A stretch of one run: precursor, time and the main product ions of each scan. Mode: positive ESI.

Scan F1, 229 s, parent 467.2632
129.099 : 80, 139.050 : 82, 165.082 : 94, 177.096 : 96, 178.063 : 86, 198.110 : 84, 223.145 : 89, 225.058 : 90, 226.111 : 97, 239.138 : 83,
248.142 : 82, 262.022 : 91, 262.158 : 91, 267.156 : 141, 317.165 : 84, 327.163 : 86, 375.213 : 93, 447.237 : 107, 449.262 : 91, 465.198 : 176,
465.251 : 430, 467.266 : 999

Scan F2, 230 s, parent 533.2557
87.041 : 189, 89.058 : 526, 90.061 : 69, 133.086 : 753, 153.090 : 131, 155.093 : 90, 175.096 : 105, 177.111 : 985, 178.112 : 221, 181.124 : 75,
213.168 : 74, 221.136 : 340, 223.055 : 73, 265.165 : 119, 281.182 : 92, 283.173 : 193, 309.187 : 99, 337.179 : 117, 349.205 : 74, 414.855 : 72,
531.215 : 101, 533.253 : 999

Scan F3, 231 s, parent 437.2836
119.084 : 47, 127.079 : 62, 161.095 : 53, 177.054 : 72, 179.071 : 47, 212.146 : 54, 237.085 : 67, 245.120 : 47, 253.021 : 69, 265.146 : 88,
267.160 : 57, 277.156 : 59, 282.065 : 57, 291.164 : 50, 315.119 : 50, 317.173 : 52, 394.231 : 53, 418.272 : 85, 420.261 : 50, 435.233 : 308,
435.272 : 151, 437.289 : 999

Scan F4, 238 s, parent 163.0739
105.032 : 387, 106.037 : 91, 127.078 : 104, 139.977 : 37, 163.072 : 999

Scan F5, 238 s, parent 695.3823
95.050 : 55, 97.029 : 45, 105.065 : 46, 123.078 : 50, 131.050 : 48, 133.085 : 49, 149.099 : 46, 168.100 : 51, 171.108 : 48, 175.068 : 52,
181.106 : 50, 187.154 : 51, 201.052 : 60, 255.140 : 66, 261.130 : 54, 272.124 : 47, 274.156 : 48, 339.187 : 45, 352.221 : 48, 692.430 : 47,
693.382 : 50, 695.379 : 999

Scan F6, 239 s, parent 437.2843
119.084 : 25, 121.067 : 20, 125.094 : 22, 167.083 : 25, 181.093 : 24, 182.088 : 25, 193.083 : 22, 201.161 : 22, 208.074 : 25, 217.117 : 29,
233.118 : 21, 239.165 : 25, 247.130 : 29, 320.177 : 26, 321.167 : 33, 327.246 : 32, 379.216 : 38, 417.265 : 34, 419.284 : 26, 435.236 : 128,
435.270 : 184, 437.285 : 999

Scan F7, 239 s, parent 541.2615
151.106 : 165, 155.105 : 122, 159.119 : 129, 165.093 : 142, 167.073 : 153, 187.144 : 183, 205.086 : 125, 227.165 : 133, 285.149 : 135, 296.105 : 176,
329.223 : 140, 342.926 : 165, 347.214 : 118, 491.253 : 129, 505.282 : 144, 520.244 : 133, 521.356 : 120, 525.297 : 150, 538.348 : 174, 539.285 : 200,
539.316 : 148, 541.256 : 999

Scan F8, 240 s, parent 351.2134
111.079 : 126, 145.099 : 57, 151.072 : 119, 153.083 : 81, 159.029 : 94, 184.106 : 74, 194.069 : 100, 197.115 : 60, 207.045 : 77, 207.131 : 96,
213.150 : 184, 225.109 : 70, 234.116 : 53, 234.155 : 84, 273.173 : 60, 281.144 : 94, 291.164 : 66, 293.155 : 70, 335.230 : 88, 349.161 : 76,
349.196 : 552, 351.211 : 999

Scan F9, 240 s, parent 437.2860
182.126 : 56, 213.119 : 45, 229.138 : 42, 253.189 : 42, 265.133 : 56, 275.106 : 41, 279.109 : 37, 285.104 : 44, 316.148 : 39, 333.150 : 46,
342.062 : 36, 343.106 : 53, 375.193 : 39, 377.220 : 54, 389.173 : 42, 402.266 : 45, 405.195 : 53, 412.254 : 38, 417.170 : 39, 435.188 : 39,
435.267 : 322, 437.285 : 999

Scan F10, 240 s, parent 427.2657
87.042 : 128, 99.042 : 214, 121.102 : 166, 173.075 : 119, 185.126 : 135, 191.101 : 301, 201.125 : 155, 202.128 : 132, 207.064 : 123, 215.142 : 189,
218.101 : 139, 223.127 : 123, 228.165 : 128, 253.144 : 155, 267.162 : 123, 273.184 : 148, 348.185 : 137, 377.265 : 128, 405.319 : 173, 425.243 : 212,
425.288 : 280, 427.263 : 999

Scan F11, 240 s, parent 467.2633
80.057 : 98, 89.062 : 162, 90.061 : 102, 121.042 : 126, 161.102 : 113, 181.044 : 108, 231.067 : 139, 237.103 : 128, 249.183 : 106, 251.121 : 573,
265.146 : 116, 281.132 : 162, 293.139 : 100, 321.172 : 111, 323.239 : 98, 349.202 : 152, 351.172 : 108, 395.037 : 136, 414.217 : 108, 449.264 : 200,
465.274 : 539, 467.265 : 999

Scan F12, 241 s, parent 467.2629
139.046 : 150, 150.066 : 115, 152.081 : 131, 175.140 : 101, 176.113 : 104, 181.079 : 115, 203.037 : 104, 211.120 : 141, 223.104 : 108, 233.113 : 140,
249.105 : 190, 251.126 : 999, 252.129 : 231, 265.139 : 403, 291.158 : 99, 293.132 : 211, 392.266 : 108, 433.292 : 135, 447.225 : 94, 449.265 : 98,
465.246 : 359, 467.270 : 987

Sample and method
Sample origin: Homo sapiens
Instrument: maXis
Preparation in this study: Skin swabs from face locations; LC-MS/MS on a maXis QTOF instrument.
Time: day 1, 0 hours after first use
Material: facial skin swab
Treatment: Colgate facial cleanser
Dataset: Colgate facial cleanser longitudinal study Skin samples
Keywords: Facial cleanser, skin, temporal
